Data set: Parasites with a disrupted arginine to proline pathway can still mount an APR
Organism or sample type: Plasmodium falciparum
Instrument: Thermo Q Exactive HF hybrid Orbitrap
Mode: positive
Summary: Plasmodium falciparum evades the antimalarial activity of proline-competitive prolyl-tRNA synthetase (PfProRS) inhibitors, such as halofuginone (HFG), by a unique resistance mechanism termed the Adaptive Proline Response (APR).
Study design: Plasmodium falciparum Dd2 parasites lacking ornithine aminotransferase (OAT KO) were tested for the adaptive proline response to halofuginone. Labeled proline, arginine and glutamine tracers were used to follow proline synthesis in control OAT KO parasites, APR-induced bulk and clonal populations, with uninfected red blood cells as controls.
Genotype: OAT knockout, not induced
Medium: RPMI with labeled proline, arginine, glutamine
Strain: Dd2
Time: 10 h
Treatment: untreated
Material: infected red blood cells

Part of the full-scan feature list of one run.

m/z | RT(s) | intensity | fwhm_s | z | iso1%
310.061 | 84 | 3.6e5 | 3 | 1 | 8
196.169 | 84 | 3.1e6 | 2 | 1 | 13
265.003 | 84 | 2.6e6 | 2 | 1 | 4
195.088 | 84 | 2.1e6 | 2 | - | -
250.987 | 84 | 1.2e6 | 2 | - | -
100.112 | 84 | 6.4e5 | 2 | - | -
195.088 | 86 | 2.0e6 | 1 | - | -
158.027 | 86 | 9.3e5 | 9 | - | -
100.112 | 86 | 5.3e5 | 4 | - | -
118.065 | 86 | 4.2e5 | 3 | - | -
141.000 | 86 | 3.5e5 | 8 | - | -
100.076 | 87 | 2.9e6 | 3 | - | -
128.143 | 87 | 9.1e5 | 10 | - | -
195.088 | 87 | 2.1e6 | 9 | - | -
153.077 | 88 | 6.0e5 | 6 | - | -
100.112 | 90 | 4.0e5 | 2 | - | -
153.077 | 90 | 5.4e5 | 2 | - | -
118.065 | 90 | 4.1e5 | 3 | - | -
125.090 | 90 | 1.5e6 | 10 | - | -
197.173 | 90 | 4.4e5 | 10 | 1 | 8
250.987 | 91 | 1.2e6 | 7 | - | -
194.154 | 91 | 3.4e5 | 3 | - | -
100.076 | 91 | 2.9e6 | 3 | - | -
216.085 | 91 | 5.9e5 | 11 | - | -
100.076 | 92 | 3.0e6 | 2 | - | -
250.987 | 92 | 1.2e6 | 1 | - | -
100.112 | 92 | 3.9e5 | 2 | - | -
196.170 | 92 | 3.2e6 | 12 | - | -
153.077 | 92 | 6.6e5 | 2 | - | -
103.131 | 92 | 5.5e5 | 2 | - | -
100.076 | 93 | 2.9e6 | 2 | - | -
158.027 | 95 | 8.3e5 | 2 | - | -
125.090 | 95 | 1.5e6 | 4 | - | -
118.065 | 95 | 4.2e5 | 4 | - | -
424.362 | 95 | 3.8e5 | 2 | 1 | 23
125.090 | 95 | 1.5e6 | 1 | - | -
128.143 | 95 | 5.9e5 | 11 | - | -
74.096 | 96 | 3.2e6 | 1 | - | -
103.131 | 96 | 4.3e5 | 1 | - | -
195.088 | 96 | 1.6e6 | 1 | - | -
103.131 | 96 | 3.9e5 | 2 | - | -
74.096 | 96 | 3.4e6 | 2 | - | -
195.088 | 97 | 1.6e6 | 2 | - | -
74.096 | 98 | 3.1e6 | 9 | - | -
201.232 | 98 | 1.3e6 | 3 | - | -
186.222 | 98 | 1.0e6 | 3 | - | -
196.170 | 98 | 3.0e6 | 2 | - | -
118.065 | 99 | 4.2e5 | 6 | - | -
171.185 | 99 | 4.8e5 | 10 | - | -
758.220 | 99 | 3.8e5 | 4 | 1 | 64
684.201 | 100 | 7.1e5 | 4 | 1 | 57
532.439 | 100 | 1.2e6 | 4 | 1 | 31
100.076 | 101 | 2.3e6 | 3 | - | -
636.555 | 101 | 1.1e6 | 4 | 1 | 40
638.571 | 101 | 1.0e6 | 4 | 1 | 43
634.539 | 101 | 8.9e5 | 4 | 1 | 45
660.555 | 101 | 8.8e5 | 4 | 1 | 44
515.412 | 101 | 5.5e5 | 4 | - | -
658.539 | 101 | 5.2e5 | 4 | 1 | 45
662.572 | 101 | 4.5e5 | 4 | 1 | 44
686.570 | 101 | 4.1e5 | 4 | 1 | 47
663.453 | 101 | 1.2e6 | 4 | 1 | 47
610.183 | 101 | 1.1e6 | 4 | 1 | 48
680.478 | 101 | 3.7e5 | 4 | 1 | 44
536.165 | 101 | 8.7e5 | 4 | - | -
612.555 | 101 | 4.3e5 | 4 | 1 | 46
468.389 | 102 | 5.1e5 | 2 | 1 | 26
537.165 | 102 | 3.4e5 | 3 | - | -
447.346 | 102 | 9.9e5 | 4 | 1 | 28
186.222 | 102 | 8.6e5 | 3 | - | -
339.289 | 102 | 8.2e5 | 7 | - | -
639.310 | 102 | 6.5e5 | 5 | 1 | 14
419.315 | 103 | 4.1e5 | 5 | - | -
196.170 | 103 | 2.7e6 | 13 | - | -
409.183 | 104 | 8.9e5 | 5 | 1 | 17
371.315 | 104 | 6.7e5 | 4 | 1 | 23
391.283 | 104 | 1.8e6 | 6 | - | -
72.702 | 104 | 4.3e5 | 3 | - | -
393.205 | 105 | 3.8e5 | 4 | 1 | 22
688.498 | 105 | 3.7e5 | 4 | 1 | 38
377.228 | 105 | 4.0e5 | 4 | 1 | 21
313.273 | 105 | 5.0e5 | 13 | - | -
363.252 | 105 | 6.3e5 | 5 | 1 | 28
392.287 | 105 | 4.4e5 | 6 | - | -
383.330 | 106 | 7.4e5 | 5 | 1 | 29
530.441 | 106 | 6.4e5 | 6 | 1 | 34
403.232 | 106 | 4.7e5 | 4 | 1 | 22
528.426 | 106 | 1.2e6 | 6 | 1 | 33
171.138 | 106 | 1.1e6 | 5 | 1 | 11
526.410 | 106 | 5.2e5 | 5 | 1 | 34
403.305 | 106 | 4.1e5 | 4 | 1 | 26
448.362 | 107 | 5.4e5 | 4 | 1 | 24
149.023 | 107 | 2.3e6 | 7 | 1 | 8
172.115 | 107 | 2.0e6 | 7 | 1 | 9
502.410 | 107 | 1.1e6 | 6 | - | -
251.046 | 107 | 7.8e5 | 4 | 1 | 13
425.304 | 107 | 4.8e5 | 4 | 1 | 25
283.263 | 107 | 4.0e5 | 6 | 1 | 22
329.153 | 107 | 3.6e5 | 4 | 1 | 29
163.075 | 108 | 2.1e6 | 4 | 1 | 12
313.143 | 108 | 6.9e5 | 3 | 1 | 22
279.159 | 108 | 6.9e5 | 4 | - | -
518.405 | 108 | 4.3e5 | 5 | - | -
621.309 | 108 | 4.2e5 | 4 | 1 | 34
205.086 | 108 | 3.4e5 | 3 | - | -
343.153 | 108 | 7.6e5 | 4 | 1 | 22
713.654 | 108 | 4.9e5 | 4 | - | -
116.053 | 109 | 6.3e5 | 7 | - | -
307.226 | 109 | 6.2e5 | 5 | 1 | 21
297.242 | 109 | 5.4e5 | 7 | - | -
321.166 | 109 | 5.3e5 | 4 | 1 | 12
269.247 | 109 | 4.9e5 | 5 | - | -
327.077 | 109 | 4.3e5 | 4 | 1 | 19
279.231 | 109 | 4.2e5 | 6 | 1 | 19
283.144 | 109 | 3.6e5 | 5 | 1 | 19
546.285 | 109 | 8.2e5 | 4 | - | -
325.237 | 109 | 7.0e5 | 4 | - | -
229.143 | 109 | 4.7e5 | 8 | 1 | 14
157.122 | 109 | 3.7e5 | 5 | - | -
255.231 | 109 | 5.0e5 | 5 | - | -
512.300 | 110 | 1.3e6 | 4 | 1 | 34
683.607 | 110 | 5.6e5 | 4 | 1 | 48
241.216 | 110 | 4.1e5 | 5 | 1 | 17
76.179 | 110 | 3.8e5 | 4 | - | -
657.592 | 110 | 2.5e6 | 4 | 1 | 49
250.987 | 110 | 1.7e6 | 9 | - | -
149.060 | 110 | 9.9e5 | 4 | 1 | 11
730.681 | 110 | 7.5e5 | 4 | 1 | 56
295.226 | 110 | 5.6e5 | 7 | 1 | 22
447.383 | 110 | 5.3e5 | 4 | 1 | 32
707.605 | 110 | 5.3e5 | 3 | 1 | 46
438.227 | 110 | 4.7e5 | 4 | 1 | 32
638.571 | 110 | 4.3e5 | 2 | 1 | 41
478.316 | 110 | 4.0e5 | 4 | 1 | 34
376.175 | 110 | 3.9e5 | 4 | 1 | 20
612.555 | 110 | 3.6e5 | 2 | 1 | 48
223.988 | 110 | 8.8e5 | 6 | - | -
313.237 | 110 | 4.9e5 | 6 | 1 | 20
270.279 | 111 | 1.0e6 | 4 | 1 | 20
227.200 | 111 | 5.5e5 | 5 | 1 | 18
376.259 | 112 | 4.6e5 | 5 | 1 | 29
149.096 | 112 | 1.4e6 | 8 | - | -
393.285 | 112 | 1.3e6 | 5 | 1 | 25
620.363 | 112 | 9.6e5 | 3 | 1 | 30
699.602 | 112 | 6.4e5 | 6 | - | -
729.649 | 112 | 6.1e5 | 3 | 1 | 45
255.159 | 112 | 3.7e5 | 4 | - | -
203.091 | 112 | 1.3e6 | 4 | 1 | 10
157.049 | 112 | 1.2e6 | 4 | 1 | 11
449.148 | 112 | 8.7e5 | 4 | 1 | 22
294.154 | 113 | 5.9e5 | 4 | - | -
522.238 | 113 | 5.2e5 | 4 | - | -
606.348 | 113 | 3.7e5 | 3 | 1 | 39
329.149 | 114 | 5.3e5 | 4 | 1 | 24
746.676 | 114 | 2.5e6 | 4 | 1 | 50
630.617 | 114 | 1.2e6 | 4 | 1 | 56
78.068 | 114 | 7.4e5 | 3 | - | -
723.600 | 114 | 6.9e5 | 4 | 1 | 45
78.068 | 114 | 4.4e5 | 3 | - | -
175.403 | 114 | 4.3e5 | 3 | - | -
646.612 | 115 | 1.7e6 | 3 | 1 | 42
77.956 | 115 | 1.5e6 | 4 | - | -
98.984 | 115 | 9.8e5 | 4 | - | -
77.957 | 115 | 9.4e5 | 2 | - | -
156.138 | 115 | 9.4e5 | 3 | 1 | 12
211.109 | 115 | 6.8e5 | 3 | - | -
628.601 | 115 | 6.2e5 | 3 | 1 | 51
622.612 | 115 | 4.4e5 | 3 | 1 | 44
650.644 | 115 | 4.1e5 | 3 | 1 | 57
198.185 | 115 | 3.5e6 | 2 | - | -
174.149 | 115 | 6.5e5 | 4 | - | -
322.185 | 115 | 4.0e5 | 6 | - | -
620.596 | 115 | 3.7e5 | 3 | - | -
450.269 | 116 | 4.7e5 | 4 | 1 | 22
178.086 | 116 | 4.0e5 | 3 | - | -
139.075 | 116 | 3.8e5 | 8 | - | -
210.112 | 116 | 3.8e5 | 3 | - | -
455.225 | 116 | 3.7e5 | 3 | 1 | 28
195.138 | 116 | 4.3e5 | 7 | - | -
401.340 | 116 | 3.8e5 | 4 | - | -
566.550 | 117 | 4.9e5 | 3 | 1 | 40
115.075 | 117 | 1.2e6 | 4 | 1 | 6
568.566 | 117 | 9.6e5 | 3 | 1 | 42
493.218 | 117 | 4.0e5 | 3 | 1 | 28
135.080 | 117 | 2.0e6 | 1 | - | -
375.154 | 117 | 5.8e5 | 4 | 1 | 24
133.065 | 117 | 4.0e5 | 1 | - | -
538.519 | 118 | 2.4e6 | 2 | 1 | 36
520.508 | 118 | 1.4e6 | 2 | 1 | 34
444.308 | 118 | 7.0e5 | 3 | 1 | 29
269.128 | 118 | 5.6e5 | 9 | - | -
540.535 | 118 | 4.7e5 | 3 | 1 | 50
354.284 | 118 | 3.7e5 | 3 | - | -
107.085 | 118 | 1.3e6 | 1 | - | -
239.127 | 118 | 8.4e5 | 4 | 1 | 18
274.164 | 118 | 3.9e5 | 5 | - | -
366.372 | 118 | 2.9e6 | 3 | 1 | 22
163.075 | 118 | 1.1e6 | 4 | 1 | 12
637.623 | 118 | 1.0e6 | 3 | 1 | 40
488.300 | 118 | 5.1e5 | 3 | - | -
